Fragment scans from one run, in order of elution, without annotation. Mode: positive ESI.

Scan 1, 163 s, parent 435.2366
396.225	9
358.208	11
341.181	7
325.184	13
244.165	28
231.099	37
221.128	8
217.135	7
211.147	12
204.105	7
203.103	62
201.123	12
188.111	8
187.109	100
185.095	9
183.151	6
176.109	11
173.129	17
168.068	8
159.080	6
140.073	11
120.085	10

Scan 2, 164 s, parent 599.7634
562.285	6
479.275	6
466.200	6
465.197	15
433.238	8
407.228	9
367.134	15
366.129	53
362.198	7
349.121	15
348.116	71
338.129	8
310.172	6
263.134	14
235.143	14
234.145	10
215.139	11
213.126	10
203.068	22
175.070	9
137.082	7
136.078	100

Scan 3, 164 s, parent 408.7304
407.180	17
345.224	25
293.108	24
274.186	17
257.156	33
247.108	45
246.123	20
230.110	20
216.099	31
215.140	100
201.123	78
197.128	52
185.091	24
182.081	23
175.120	71
158.095	31
136.078	27
129.104	23
110.075	20
102.059	39
101.075	17
86.102	22

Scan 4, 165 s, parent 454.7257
389.211	26
261.157	42
259.146	17
245.115	25
240.100	18
233.165	33
230.114	30
229.157	21
226.118	31
213.159	19
201.123	20
187.073	26
173.092	48
157.098	25
156.080	34
147.114	27
136.078	20
129.105	54
120.085	100
110.074	33
102.059	18
86.104	23

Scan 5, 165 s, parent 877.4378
877.440	100
875.399	4
819.417	4
814.361	4
707.327	9
686.352	4
664.311	10
663.305	21
635.318	6
630.267	5
526.294	4
495.188	5
493.199	11
373.182	5
352.196	13
323.097	5
244.130	4
229.157	7
227.101	6
215.141	9
213.120	4
204.087	4

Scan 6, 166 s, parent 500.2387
498.331	26
288.119	21
260.194	17
258.121	26
257.125	75
239.110	19
231.100	21
215.141	26
213.159	46
213.086	30
203.103	19
201.122	16
187.109	55
185.168	100
175.122	17
156.080	59
147.115	21
136.077	16
129.105	42
110.075	25
102.057	18
86.102	25

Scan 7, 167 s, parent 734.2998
734.300	100
732.383	16
731.413	10
585.247	18
441.194	10
373.173	31
363.141	16
362.135	73
355.161	28
326.161	10
254.148	11
245.081	10
244.130	61
231.096	13
226.120	79
213.090	41
212.106	13
187.108	11
185.096	18
130.107	13
129.104	98
84.086	18

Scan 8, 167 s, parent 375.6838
349.206	25
282.145	18
248.161	52
230.151	15
217.133	14
215.140	11
207.113	43
204.134	15
199.110	19
181.099	22
175.121	26
171.114	27
147.116	42
143.121	14
143.082	23
136.077	27
130.089	15
129.106	39
120.084	100
116.074	15
86.103	13
84.086	15

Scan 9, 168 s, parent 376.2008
359.190	7
349.207	18
282.146	13
248.160	35
230.151	13
207.113	30
199.108	15
185.093	9
181.099	16
175.119	17
171.114	16
155.083	9
147.116	28
143.085	11
136.079	17
131.085	10
130.090	16
129.106	31
121.088	8
120.084	100
86.101	7
84.086	12

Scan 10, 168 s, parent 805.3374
805.343	100
803.365	26
802.395	7
585.271	8
585.246	8
434.174	11
433.174	41
415.158	7
373.200	7
373.166	12
356.163	7
355.158	19
344.126	11
245.136	10
244.129	43
227.111	7
226.119	23
213.090	15
204.086	7
159.080	6
130.108	9
129.106	38

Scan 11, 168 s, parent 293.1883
272.170	11
215.141	40
209.094	14
201.123	15
186.090	18
175.121	55
173.132	22
173.091	11
158.095	25
156.080	14
147.120	14
147.046	24
136.078	32
130.091	40
129.105	41
120.083	100
119.052	13
110.076	48
103.061	12
86.102	34
84.086	20
84.051	12

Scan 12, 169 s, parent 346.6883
320.173	32
304.147	24
303.145	100
261.122	15
238.118	10
228.133	20
219.133	10
201.122	13
200.141	44
185.103	23
183.113	13
175.120	17
155.121	20
155.084	15
141.107	16
136.078	46
129.107	16
120.085	10
112.091	18
110.074	15
91.058	10
86.102	18

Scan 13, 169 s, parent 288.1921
175.118	13
166.063	11
147.115	22
143.121	42
142.077	10
138.095	15
136.078	31
131.107	12
130.089	16
129.106	29
124.090	11
120.084	20
115.057	10
111.095	13
110.075	100
108.050	10
103.060	24
95.073	11
91.059	16
86.102	71
84.086	37
84.048	21

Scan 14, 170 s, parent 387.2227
258.147	23
215.138	42
201.125	49
200.141	22
187.142	23
185.165	26
185.097	22
183.150	100
183.114	23
175.120	25
173.130	30
159.080	26
147.114	51
143.122	76
136.080	27
130.092	26
129.106	67
120.083	34
115.091	19
110.075	70
102.060	26
86.102	49

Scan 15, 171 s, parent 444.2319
418.263	51
416.261	27
299.171	27
298.138	59
280.130	25
248.160	91
244.091	20
232.142	24
230.152	22
230.077	100
227.104	25
213.050	24
211.110	21
202.084	34
201.125	90
199.108	22
195.043	24
185.057	60
183.114	55
175.119	21
147.116	37
129.105	31

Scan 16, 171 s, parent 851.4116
851.412	100
808.006	24
705.295	4
608.261	15
580.261	10
510.192	8
509.187	28
493.250	4
492.176	7
491.179	18
481.185	4
465.204	4
347.129	5
346.123	26
343.234	9
329.136	6
328.114	8
300.105	4
265.113	4
245.171	14
245.082	5
244.166	72

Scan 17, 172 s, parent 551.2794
551.282	29
438.233	12
330.144	6
292.168	6
291.166	48
274.117	4
273.157	5
262.128	4
261.123	25
235.105	5
217.098	7
207.113	7
205.138	4
204.135	53
187.109	7
186.125	10
147.115	23
130.089	14
129.105	20
121.088	10
120.084	100
84.086	5

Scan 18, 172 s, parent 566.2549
493.251	7
489.264	9
422.207	7
358.197	8
356.192	51
328.197	28
258.110	10
257.124	34
254.149	7
249.124	7
244.129	6
221.129	7
219.097	25
215.139	97
205.101	7
202.091	11
201.089	100
173.092	7
136.078	10
129.105	7
129.069	10
102.059	14

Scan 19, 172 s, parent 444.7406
418.268	44
299.169	32
298.140	52
280.128	32
248.161	100
230.078	97
216.099	76
215.141	41
213.054	30
202.083	24
201.124	50
198.086	28
195.042	21
188.106	27
186.089	22
185.059	50
183.114	44
175.120	23
147.115	44
130.088	25
129.105	54
86.101	42

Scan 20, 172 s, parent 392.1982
310.175	17
246.181	6
245.113	11
244.091	7
225.097	16
216.101	6
215.103	6
201.124	7
200.108	7
199.183	7
195.088	7
187.109	30
147.115	33
136.078	10
130.090	19
129.105	24
121.085	10
120.084	100
110.075	23
103.058	11
86.101	15
84.086	10

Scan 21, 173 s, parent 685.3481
685.346	99
485.282	17
484.275	68
470.255	22
417.195	23
400.183	16
399.190	22
398.207	16
341.215	22
326.172	16
301.113	26
270.147	17
269.164	36
229.154	15
227.172	19
217.119	53
217.083	25
215.140	17
201.123	32
156.079	100
129.109	18
110.076	19

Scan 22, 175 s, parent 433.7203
366.193	27
365.191	71
348.167	100
347.182	65
332.132	29
320.169	34
265.129	27
235.118	36
227.104	32
210.125	44
200.140	30
189.124	89
187.108	34
185.129	47
183.114	36
157.135	66
143.122	76
136.078	63
132.105	56
129.106	31
110.075	99
86.101	57

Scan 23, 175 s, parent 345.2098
201.123	57
200.137	37
183.114	52
175.119	56
159.113	32
159.094	45
156.101	28
155.117	41
152.073	41
141.105	89
138.094	37
136.081	35
130.090	67
129.104	47
127.091	47
120.083	68
113.110	37
110.076	100
110.028	27
98.028	27
86.103	74
84.087	44

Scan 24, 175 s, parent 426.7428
326.168	22
284.121	25
244.169	23
229.154	89
227.160	27
226.155	100
215.139	24
213.091	38
187.109	46
185.092	27
183.148	28
171.115	22
169.132	22
169.100	42
155.083	39
147.115	23
141.105	30
136.079	30
129.105	92
120.085	31
110.074	42
86.103	30

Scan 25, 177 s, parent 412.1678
276.155	29
258.143	23
240.135	31
229.118	32
215.141	44
203.070	20
201.124	28
187.105	41
181.100	23
175.120	61
173.129	40
170.061	100
159.094	82
155.085	22
147.116	38
136.079	64
132.083	42
130.089	42
130.070	25
129.105	31
120.082	30
104.057	25

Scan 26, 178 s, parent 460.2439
260.197	22
258.139	24
247.110	24
243.131	75
242.149	25
230.076	30
229.122	28
228.133	22
217.120	51
215.139	100
201.124	44
200.140	44
189.088	29
185.167	75
175.121	36
171.116	23
158.095	23
147.116	36
136.079	40
129.105	52
120.084	27
86.101	45

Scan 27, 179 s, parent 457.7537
317.189	6
314.146	8
300.165	5
272.161	11
244.135	10
243.134	73
230.115	7
230.077	8
229.131	8
216.143	11
215.140	100
213.087	5
201.125	5
197.129	10
185.130	6
175.120	20
158.094	6
157.134	6
136.078	17
129.105	9
102.059	6
86.102	17

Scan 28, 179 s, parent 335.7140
329.198	15
272.173	19
255.146	28
244.165	24
201.121	14
201.089	11
187.114	11
185.168	10
185.092	11
175.120	48
169.098	13
162.057	100
158.095	18
157.138	48
147.117	24
141.105	11
136.078	22
129.106	18
120.085	28
115.089	12
110.075	29
86.102	41

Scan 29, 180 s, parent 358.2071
246.155	19
242.150	9
229.129	19
224.140	6
214.155	18
202.127	9
201.124	100
197.129	26
196.144	14
184.098	6
183.113	11
175.120	42
158.095	22
157.134	7
156.104	32
141.104	18
116.075	9
114.071	7
110.074	6
101.075	6
86.101	19
84.050	6

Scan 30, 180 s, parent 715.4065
715.408	100
601.394	2
600.381	6
470.262	4
452.259	1
358.179	3
357.178	10
342.209	4
246.152	3
242.152	3
231.173	1
229.122	6
228.135	2
217.119	2
215.141	2
213.086	2
212.104	1
201.123	4
197.128	2
187.112	2
175.120	8
101.076	1

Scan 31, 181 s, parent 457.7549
301.187	15
272.158	11
244.133	9
243.135	53
231.097	14
230.077	25
229.152	13
229.127	11
216.144	14
215.139	100
203.103	11
201.123	20
197.129	12
185.129	9
175.121	21
173.129	30
143.120	10
136.079	37
129.104	20
120.083	15
110.076	12
86.101	25

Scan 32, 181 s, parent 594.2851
592.286	22
591.346	18
501.232	20
431.153	19
430.151	56
417.253	16
416.257	16
316.149	17
301.111	43
245.078	30
244.161	16
244.093	17
232.140	23
229.126	39
217.080	16
215.141	30
201.125	20
200.075	17
187.109	24
186.089	100
158.095	68
129.107	20

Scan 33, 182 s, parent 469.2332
460.230	38
365.215	81
364.148	43
258.107	43
241.082	48
240.099	59
230.116	33
218.149	100
217.083	24
213.088	55
212.104	44
201.123	41
200.139	28
195.078	73
186.089	25
183.113	24
167.083	30
147.114	97
136.078	48
130.090	45
129.105	71
120.084	54

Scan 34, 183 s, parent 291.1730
268.179	5
252.153	14
251.149	62
250.169	5
233.141	22
224.157	12
223.157	100
213.123	4
207.124	5
206.131	10
201.123	5
179.138	5
178.135	55
166.062	5
138.070	12
136.077	5
129.105	6
120.084	11
111.079	8
110.076	72
86.102	9
84.051	6

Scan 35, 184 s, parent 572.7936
570.405	43
569.397	46
415.250	27
358.196	54
296.194	68
244.166	100
229.154	45
229.118	27
228.133	30
215.139	91
214.120	29
213.159	31
211.144	29
201.126	94
187.147	39
187.107	31
186.130	30
185.094	26
183.113	53
173.130	42
136.077	32
129.105	26

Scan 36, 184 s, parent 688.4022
688.402	42
487.237	5
375.208	19
314.206	23
299.131	6
297.197	11
296.195	66
286.137	6
245.166	8
244.166	100
243.134	7
230.116	5
229.152	7
227.105	5
226.155	15
215.138	11
202.124	5
201.125	23
183.116	7
175.119	5
147.116	16
86.103	8

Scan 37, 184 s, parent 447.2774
229.122	14
219.078	13
215.137	41
201.125	21
197.128	34
188.151	16
187.145	100
173.133	14
171.078	11
152.109	11
147.115	12
143.122	10
142.126	17
136.079	29
130.092	13
129.105	24
120.086	16
110.075	21
102.058	10
101.075	10
86.102	36
84.087	14

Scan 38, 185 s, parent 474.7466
260.163	45
258.110	33
243.135	99
233.151	31
229.117	31
216.098	80
215.139	100
212.103	30
201.124	43
198.088	43
188.104	60
187.147	37
187.109	32
186.089	27
185.166	34
175.121	47
173.129	28
147.080	33
136.080	53
129.106	31
110.075	45
86.102	50

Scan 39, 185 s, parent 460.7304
243.134	100
235.107	46
231.097	39
229.114	29
228.133	43
227.103	39
217.126	30
215.140	56
207.112	58
203.104	32
201.121	71
200.141	80
171.113	43
156.080	37
147.115	30
141.105	31
136.076	37
129.105	61
120.083	84
116.075	27
110.075	42
86.102	37

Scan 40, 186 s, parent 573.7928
573.792	100
441.179	37
357.176	26
350.172	29
340.134	62
275.173	39
258.144	52
257.160	50
244.132	44
233.098	31
227.103	25
219.135	44
215.137	51
209.093	27
205.098	33
201.123	41
199.108	37
174.063	38
147.115	69
146.065	64
129.107	86
104.058	42

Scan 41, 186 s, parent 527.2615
302.131	9
300.151	6
244.162	7
231.100	6
230.077	9
229.154	9
229.116	6
229.093	7
215.142	22
213.121	6
212.103	6
211.144	7
197.130	10
188.151	12
187.145	100
187.108	10
175.119	11
173.129	7
143.120	8
136.076	8
129.104	6
102.061	8

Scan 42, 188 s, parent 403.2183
385.245	8
284.199	8
258.159	6
249.123	5
234.154	5
233.149	44
215.139	30
203.138	5
201.124	8
199.180	10
183.114	5
175.121	6
173.130	13
171.114	43
147.116	7
144.124	12
143.120	100
136.078	5
129.104	14
120.084	12
110.075	8
86.101	27

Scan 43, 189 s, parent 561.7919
560.280	32
511.273	27
510.267	47
439.226	31
371.189	27
358.161	34
344.144	30
338.082	20
326.172	22
300.158	21
276.133	27
258.107	30
245.078	29
244.134	24
243.134	100
242.148	20
230.113	29
229.118	23
215.140	97
201.121	42
175.120	26
120.085	34

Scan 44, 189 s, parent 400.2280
260.200	27
233.148	33
229.157	37
229.120	28
219.135	88
215.139	44
211.145	52
201.125	74
199.181	30
197.129	34
185.130	48
183.150	100
173.130	35
171.112	42
157.136	72
147.115	33
143.121	84
130.089	28
129.104	58
120.083	31
110.076	33
86.101	59

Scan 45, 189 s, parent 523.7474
263.105	23
251.123	20
235.105	38
231.098	42
229.117	62
228.135	31
217.118	21
215.140	23
201.124	69
197.128	23
187.146	21
183.109	20
175.120	30
175.090	30
157.099	21
147.077	21
129.104	44
120.084	100
110.073	21
102.059	19
101.075	23
86.101	31

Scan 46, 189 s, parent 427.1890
425.233	6
326.169	4
230.159	9
229.155	100
215.139	10
201.125	7
199.108	5
187.145	4
183.151	6
175.123	3
173.130	19
171.115	3
156.076	3
147.115	4
143.119	4
136.080	3
129.104	5
120.086	4
116.076	4
110.075	5
86.101	4

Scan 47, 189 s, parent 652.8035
652.801	79
650.386	37
650.320	34
650.269	18
430.153	27
373.169	22
342.178	53
338.129	19
315.168	20
314.169	42
277.155	19
276.157	36
244.129	65
233.166	20
229.152	27
226.120	40
215.138	21
187.111	42
147.116	28
147.076	17
130.109	16
129.105	100

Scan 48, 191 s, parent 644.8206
644.822	26
641.440	16
635.312	13
628.292	24
611.268	10
602.323	25
530.227	11
529.225	44
512.198	16
501.229	10
430.155	22
416.261	19
400.180	24
383.155	12
316.112	10
301.113	10
285.155	36
232.140	30
214.119	100
197.093	16
186.124	11
186.088	16

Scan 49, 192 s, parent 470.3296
258.143	33
244.167	70
239.077	30
231.060	27
229.157	100
215.137	27
203.067	30
199.083	27
175.122	59
169.077	33
159.094	58
158.096	29
147.116	46
143.120	43
136.079	53
130.089	33
130.066	63
129.107	67
120.085	35
110.075	34
102.057	27
86.103	37

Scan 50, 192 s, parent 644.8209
644.824	21
641.441	13
628.293	21
611.268	10
602.319	21
530.229	14
529.222	39
512.198	17
430.155	18
416.256	18
400.183	20
383.156	14
345.222	12
301.114	10
285.156	32
272.159	10
232.140	27
215.121	13
214.119	100
197.091	13
186.127	12
186.088	14

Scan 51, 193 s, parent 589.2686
589.270	6
486.252	6
373.170	10
360.141	5
357.172	6
345.175	6
329.180	5
284.195	7
260.086	9
228.133	7
217.084	5
215.140	6
213.158	8
201.125	6
197.129	6
186.133	12
185.167	7
185.129	80
158.139	10
157.135	100
129.106	4
86.102	8

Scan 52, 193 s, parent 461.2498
461.252	22
446.166	13
344.116	30
263.140	14
246.179	15
233.149	15
230.077	39
228.133	12
215.139	15
205.099	16
201.124	19
188.071	30
185.128	21
175.119	12
173.128	13
157.135	100
156.078	14
147.115	22
136.079	14
129.105	24
120.083	14
86.102	18

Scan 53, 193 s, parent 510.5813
493.246	14
489.284	18
488.281	53
417.242	31
365.192	12
361.196	16
337.199	12
304.160	21
287.133	12
251.149	45
243.132	12
223.155	27
215.141	12
201.089	20
175.120	50
173.094	16
155.083	11
137.083	11
136.078	100
110.076	36
102.059	25
86.102	18

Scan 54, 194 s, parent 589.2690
589.273	12
587.418	8
587.308	7
486.257	6
458.256	7
359.163	10
358.157	25
357.174	10
284.196	15
243.134	18
229.154	16
229.118	15
217.118	12
215.135	10
213.160	8
201.125	17
186.135	8
185.129	86
158.137	7
157.136	100
129.107	8
86.101	13

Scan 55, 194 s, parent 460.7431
344.118	20
263.142	19
230.076	43
229.117	55
228.135	21
215.141	34
213.159	23
203.104	32
201.124	46
188.072	18
187.143	27
187.109	18
185.164	44
185.128	22
183.116	27
173.130	21
157.136	100
147.115	25
136.079	36
129.105	45
110.074	34
86.102	34

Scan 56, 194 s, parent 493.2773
493.278	56
464.252	10
348.159	7
322.144	6
266.090	18
265.085	100
252.074	7
251.069	34
229.202	24
187.144	7
187.110	10
169.137	8
155.120	28
141.105	5
136.078	10
129.142	7
129.107	7
120.084	6
120.061	6
119.053	12
112.115	10
110.075	13

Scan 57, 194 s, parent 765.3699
765.372	100
763.374	12
762.399	8
762.321	5
761.414	6
745.374	3
622.309	5
562.246	3
560.316	3
515.242	3
511.221	3
493.267	4
472.241	3
423.214	3
422.212	5
365.194	7
337.195	6
304.161	3
258.105	3
229.154	3
215.137	3
175.120	4

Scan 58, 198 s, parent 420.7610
397.207	31
369.210	21
331.231	14
307.682	16
300.155	20
284.123	100
256.132	11
243.133	13
227.178	15
218.150	25
200.187	10
199.181	98
197.128	10
187.072	11
175.120	12
155.084	53
147.115	22
136.078	21
130.088	12
129.105	18
110.077	10
86.102	28

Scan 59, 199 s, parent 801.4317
801.429	14
600.339	23
599.340	100
582.331	9
581.330	19
571.343	14
528.300	47
510.294	12
500.306	13
487.259	9
486.255	38
468.244	22
415.217	54
398.210	9
397.206	31
357.212	17
344.183	10
326.170	10
314.169	9
286.175	16
274.137	18
203.104	32

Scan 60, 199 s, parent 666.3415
666.345	83
664.364	26
629.345	45
628.341	100
605.289	21
517.201	23
476.243	22
459.222	23
448.217	23
386.164	30
385.208	33
368.157	20
303.133	21
285.120	29
256.165	58
245.110	22
243.136	37
229.117	28
215.141	26
202.084	20
201.123	21
175.122	20

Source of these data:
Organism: Mus musculus
Instrument: maXis 4G
Study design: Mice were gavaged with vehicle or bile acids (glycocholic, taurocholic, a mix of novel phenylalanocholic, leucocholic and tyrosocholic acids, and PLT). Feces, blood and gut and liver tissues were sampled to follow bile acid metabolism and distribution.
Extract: methanol-water (7:3)
Treatment: PLT bile acid gavage
Material: ileum
Data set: Bile acids gavage experiment
Repository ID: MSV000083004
